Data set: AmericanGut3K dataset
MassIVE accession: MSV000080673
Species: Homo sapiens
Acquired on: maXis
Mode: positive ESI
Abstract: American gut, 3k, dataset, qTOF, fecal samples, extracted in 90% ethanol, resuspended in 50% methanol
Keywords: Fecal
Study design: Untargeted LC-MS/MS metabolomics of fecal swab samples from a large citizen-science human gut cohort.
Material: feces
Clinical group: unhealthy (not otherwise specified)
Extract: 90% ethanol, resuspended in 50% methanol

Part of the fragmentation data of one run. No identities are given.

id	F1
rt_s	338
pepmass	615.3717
89.0609 <13>
103.0430 <6>
109.1011 <6>
118.0825 <5>
127.1494 <6>
135.0724 <6>
199.1684 <7>
210.9264 <6>
231.1675 <6>
245.9348 <6>
251.1825 <6>
269.0626 <6>
277.0832 <14>
294.1373 <6>
328.0729 <6>
391.9799 <5>
453.3206 <8>
515.2285 <6>
523.3354 <9>
524.3448 <6>
525.2950 <6>
615.3748 <100>

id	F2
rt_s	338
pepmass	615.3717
109.1044 <4>
125.9959 <5>
139.0750 <4>
147.1137 <4>
161.1266 <6>
201.0542 <4>
208.1423 <5>
208.9183 <5>
247.9664 <7>
254.9276 <4>
265.1466 <4>
277.0917 <19>
341.3523 <5>
411.9749 <4>
413.1992 <5>
423.0471 <4>
497.3616 <5>
523.3266 <16>
567.8107 <5>
581.3267 <4>
613.3238 <6>
615.3730 <100>

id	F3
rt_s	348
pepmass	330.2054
86.1040 <8>
98.0560 <8>
110.1016 <8>
111.1134 <7>
113.0293 <9>
133.0622 <10>
135.0435 <57>
135.0805 <8>
136.0415 <10>
136.1292 <10>
140.0126 <7>
151.1349 <8>
154.1255 <11>
161.1289 <7>
173.0072 <16>
186.0283 <9>
208.1692 <11>
213.0952 <10>
254.2774 <11>
257.2462 <7>
312.2903 <12>
330.2085 <100>

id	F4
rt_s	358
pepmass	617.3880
243.9394 <10>
244.9235 <8>
245.9360 <20>
246.9214 <13>
247.9326 <9>
267.9414 <9>
269.9362 <8>
277.0901 <13>
285.9512 <12>
287.9473 <10>
289.9425 <9>
290.9263 <8>
331.9539 <17>
349.9637 <8>
393.9703 <15>
413.9807 <13>
475.9954 <19>
477.9878 <15>
525.3439 <11>
540.0043 <35>
558.0148 <15>
617.3871 <100>

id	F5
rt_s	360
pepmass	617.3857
243.9404 <37>
245.9396 <61>
246.9216 <40>
247.9339 <35>
267.9390 <33>
269.9363 <32>
274.9318 <31>
287.9456 <53>
289.9415 <38>
290.9297 <38>
311.9458 <39>
331.9536 <80>
349.9639 <30>
351.9608 <30>
393.9697 <66>
413.9796 <60>
455.9885 <27>
475.9980 <36>
477.9891 <37>
540.0062 <100>
558.0161 <43>
617.3887 <89>

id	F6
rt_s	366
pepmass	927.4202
93.0755 <4>
119.0827 <5>
143.0874 <8>
173.1285 <5>
180.0976 <4>
221.1272 <5>
224.1521 <4>
305.2268 <8>
365.2387 <4>
425.2592 <5>
427.2886 <5>
563.2478 <5>
687.3319 <7>
747.3602 <5>
807.3734 <9>
865.4192 <4>
867.3997 <24>
923.5939 <11>
924.0701 <11>
925.4416 <21>
925.5642 <15>
927.4194 <100>

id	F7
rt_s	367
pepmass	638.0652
85.1023 <23>
87.0466 <18>
89.0601 <89>
113.0579 <18>
121.0643 <21>
131.0697 <24>
133.0868 <100>
177.1117 <38>
199.1247 <26>
210.1175 <18>
247.2047 <29>
248.2060 <18>
291.2244 <30>
309.1911 <24>
335.2693 <20>
419.2275 <18>
447.2564 <18>
495.2638 <25>
635.3366 <25>
636.0740 <18>
636.3929 <29>
636.4244 <18>

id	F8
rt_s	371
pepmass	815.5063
87.0450 <7>
89.0600 <27>
131.0697 <5>
133.0854 <41>
134.0894 <6>
166.0889 <7>
175.0957 <7>
177.1127 <11>
211.1273 <5>
221.1372 <5>
243.1488 <7>
247.2065 <16>
265.1650 <9>
291.2310 <12>
292.2356 <5>
407.2019 <9>
451.2281 <6>
805.0019 <7>
811.5410 <13>
812.5386 <8>
813.0119 <70>
813.5142 <100>

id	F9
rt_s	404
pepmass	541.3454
89.0602 <22>
133.0856 <14>
138.0965 <4>
144.0767 <5>
166.0892 <6>
177.1114 <4>
181.1975 <6>
188.1018 <4>
210.1140 <5>
254.1424 <4>
271.2657 <4>
298.9177 <4>
301.2160 <4>
315.2931 <4>
333.1776 <4>
367.2664 <4>
464.8240 <3>
530.3646 <13>
530.8755 <11>
538.8431 <8>
539.3651 <18>
541.3495 <100>

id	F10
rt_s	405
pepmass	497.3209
87.0439 <3>
89.0598 <30>
99.1186 <3>
109.0984 <4>
127.1457 <5>
133.0853 <27>
177.1122 <18>
183.2105 <6>
203.1751 <4>
210.1160 <6>
211.1188 <4>
277.2079 <3>
309.1985 <4>
375.2502 <8>
395.2284 <5>
435.2739 <17>
486.3289 <6>
486.8381 <6>
494.8522 <7>
495.2907 <67>
495.3476 <6>
497.3182 <100>

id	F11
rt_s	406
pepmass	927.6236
133.0831 <3>
199.0889 <2>
565.3605 <2>
625.3831 <3>
685.3917 <3>
686.4059 <2>
744.4344 <2>
745.4092 <3>
747.4327 <2>
806.4334 <3>
863.4821 <3>
865.4353 <3>
866.4601 <2>
867.4693 <3>
923.4895 <5>
923.6750 <3>
924.5014 <4>
924.6999 <2>
925.4757 <30>
925.6046 <3>
925.6533 <3>
927.6275 <100>

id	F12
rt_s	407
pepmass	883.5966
85.1034 <1>
89.0571 <2>
133.0873 <3>
138.0574 <1>
168.0694 <1>
247.2010 <1>
381.2471 <1>
466.3715 <1>
507.1177 <1>
549.3981 <1>
580.7697 <1>
667.7544 <1>
795.6271 <1>
801.2565 <1>
868.5471 <1>
879.6456 <5>
880.4782 <2>
880.6187 <3>
880.6608 <2>
881.4885 <2>
881.6434 <2>
883.5993 <100>

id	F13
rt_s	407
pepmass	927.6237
89.0599 <3>
147.1140 <2>
159.1146 <2>
199.1458 <2>
565.3516 <3>
625.3715 <5>
626.3702 <2>
683.4238 <2>
685.3937 <2>
686.4124 <2>
745.4089 <3>
805.4391 <6>
807.4638 <2>
864.4423 <2>
865.4590 <3>
866.4683 <4>
923.4873 <4>
923.6646 <5>
924.5012 <5>
924.6758 <7>
925.4759 <27>
927.6229 <100>

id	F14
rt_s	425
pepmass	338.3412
97.0531 <10>
97.0860 <7>
100.0757 <8>
111.0766 <8>
114.0938 <10>
121.0988 <13>
125.0992 <10>
128.1090 <8>
141.1682 <10>
149.1327 <11>
163.1513 <11>
167.1089 <11>
206.2041 <9>
266.2849 <8>
269.2693 <7>
272.9537 <8>
293.2107 <9>
303.3028 <7>
305.6765 <7>
307.1657 <8>
321.3152 <10>
338.3440 <100>

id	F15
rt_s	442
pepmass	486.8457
85.1022 <65>
89.0593 <100>
99.1149 <21>
133.0876 <60>
139.1495 <22>
144.0754 <30>
151.8604 <29>
177.1116 <67>
188.1104 <21>
195.1179 <19>
210.1159 <34>
254.1426 <19>
283.2668 <25>
298.1671 <33>
309.2039 <19>
337.7310 <20>
357.3088 <24>
373.2179 <44>
373.7159 <26>
446.3000 <19>
478.3299 <22>
484.3782 <22>

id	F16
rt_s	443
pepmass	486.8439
87.0429 <45>
89.0606 <100>
93.0698 <45>
133.0893 <52>
135.1178 <55>
144.0784 <55>
157.1235 <73>
166.0921 <74>
177.1109 <95>
188.1033 <52>
247.1796 <61>
253.0486 <45>
276.2245 <60>
333.1891 <45>
362.7289 <48>
373.2026 <84>
399.2650 <45>
471.3796 <42>
476.2990 <60>
476.3446 <47>
478.2638 <56>
478.3266 <90>

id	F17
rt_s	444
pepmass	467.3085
85.1013 <3>
89.0583 <11>
113.1287 <3>
133.0873 <5>
147.0568 <3>
177.1125 <7>
188.1047 <3>
208.0597 <2>
232.1247 <5>
242.2883 <3>
243.1366 <2>
254.1444 <4>
287.2039 <2>
309.1908 <3>
351.2032 <9>
351.7035 <3>
407.8804 <3>
456.7743 <3>
456.8225 <4>
464.8556 <3>
465.3218 <3>
467.3095 <100>

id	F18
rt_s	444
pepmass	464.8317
85.0998 <31>
89.0602 <100>
117.0888 <43>
133.0849 <79>
163.1522 <31>
166.0862 <28>
168.1158 <29>
175.1337 <34>
177.1144 <66>
188.1024 <71>
199.1183 <35>
221.1385 <56>
239.1551 <35>
308.2673 <29>
351.2005 <57>
377.2147 <37>
434.2117 <37>
435.2398 <31>
445.4038 <25>
448.2260 <26>
449.3638 <41>
456.3247 <42>

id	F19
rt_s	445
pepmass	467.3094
89.0594 <6>
98.9814 <3>
133.0850 <8>
135.1090 <3>
144.0774 <7>
155.0970 <3>
166.0873 <5>
169.0548 <2>
169.0954 <2>
179.1332 <3>
207.1259 <2>
210.1174 <4>
254.1417 <3>
276.1536 <5>
289.1627 <3>
347.2073 <4>
351.2028 <3>
427.3023 <3>
428.3677 <3>
464.3201 <3>
465.3242 <4>
467.3094 <100>

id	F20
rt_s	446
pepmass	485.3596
79.0551 <6>
129.0872 <5>
139.1421 <8>
142.9544 <7>
162.0171 <5>
206.1156 <9>
258.1816 <6>
293.2032 <8>
344.1373 <9>
353.3015 <5>
377.2291 <5>
423.2941 <6>
465.3433 <8>
467.8452 <4>
469.2221 <8>
482.3973 <6>
482.5174 <5>
483.3412 <9>
483.4093 <5>
483.7393 <5>
483.8235 <8>
485.3566 <100>

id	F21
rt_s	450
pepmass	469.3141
89.0624 <2>
98.9817 <2>
149.1279 <3>
159.0896 <2>
163.1473 <2>
171.0169 <2>
178.1292 <2>
191.1800 <2>
195.1089 <2>
197.0802 <2>
238.1275 <2>
252.0099 <3>
380.1823 <2>
423.3203 <3>
451.3320 <2>
465.8590 <2>
466.3094 <2>
466.5332 <3>
466.8154 <4>
467.2508 <2>
467.2933 <2>
469.3112 <100>

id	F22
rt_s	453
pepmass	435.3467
85.0986 <7>
98.9842 <100>
100.9908 <5>
103.0394 <9>
116.9943 <18>
149.1312 <8>
157.0016 <8>
165.0187 <7>
172.9957 <8>
177.0879 <9>
191.1149 <9>
209.1061 <11>
228.9968 <10>
267.1712 <6>
283.2483 <6>
323.1443 <11>
331.2838 <7>
340.2490 <5>
385.2047 <5>
417.3492 <7>
418.3403 <8>
419.3439 <6>

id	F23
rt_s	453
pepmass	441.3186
81.0745 <4>
110.1054 <2>
137.0941 <2>
165.0910 <4>
174.0636 <4>
197.1283 <2>
207.1733 <2>
227.1777 <2>
261.2594 <2>
262.3228 <3>
263.2728 <3>
301.2942 <2>
315.1699 <2>
380.7721 <4>
383.3242 <2>
420.3186 <2>
423.2920 <2>
423.3712 <2>
436.6637 <2>
438.5058 <4>
439.2719 <2>
441.3194 <100>

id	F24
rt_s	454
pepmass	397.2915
184.0897 <9>
189.1620 <9>
243.1773 <6>
250.1930 <6>
269.2218 <5>
271.1592 <7>
296.2900 <6>
299.3071 <7>
378.1333 <7>
380.2565 <7>
380.3069 <6>
395.2382 <7>
397.2921 <100>

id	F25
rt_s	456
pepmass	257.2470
81.0692 <20>
83.0813 <8>
85.1030 <6>
89.0610 <24>
99.0864 <10>
99.1182 <9>
101.0617 <10>
107.0825 <8>
109.0991 <13>
112.0836 <8>
117.0715 <6>
117.0984 <10>
145.1247 <13>
167.1420 <6>
177.1385 <8>
182.1668 <5>
187.1702 <4>
201.1858 <6>
228.8656 <7>
238.2530 <4>
240.1499 <5>
257.2493 <100>

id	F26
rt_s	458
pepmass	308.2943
81.0328 <6>
83.0877 <8>
127.1113 <5>
133.1042 <9>
140.1025 <6>
141.0366 <5>
145.1008 <4>
161.1326 <8>
200.8570 <5>
204.8867 <6>
210.8900 <5>
213.1532 <9>
219.2096 <6>
229.1419 <5>
258.8392 <5>
293.2150 <5>
308.2969 <100>

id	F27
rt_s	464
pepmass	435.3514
98.9851 <100>
101.0584 <6>
112.0751 <5>
116.9991 <11>
153.0560 <6>
159.9709 <6>
225.1802 <6>
253.1832 <4>
254.1476 <5>
264.9723 <3>
267.0892 <4>
267.1684 <6>
268.1738 <4>
275.1957 <3>
281.1088 <4>
309.2788 <4>
310.2719 <4>
359.3259 <5>
364.3244 <4>
367.2632 <5>
377.2635 <5>
391.0721 <4>

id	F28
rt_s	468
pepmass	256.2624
109.0970 <10>
256.2638 <100>

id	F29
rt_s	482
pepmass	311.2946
88.0785 <12>
151.1101 <14>
193.1648 <14>
211.1537 <17>
265.2170 <7>
270.2709 <17>
271.2776 <10>
311.2969 <100>

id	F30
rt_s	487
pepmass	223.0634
137.9646 <9>
144.0648 <11>
155.9797 <29>
156.9828 <16>
159.9471 <8>
163.0429 <16>
178.1301 <15>
180.9445 <10>
182.9583 <10>
188.0026 <12>
190.9953 <8>
191.9987 <11>
205.2069 <10>
223.0612 <100>
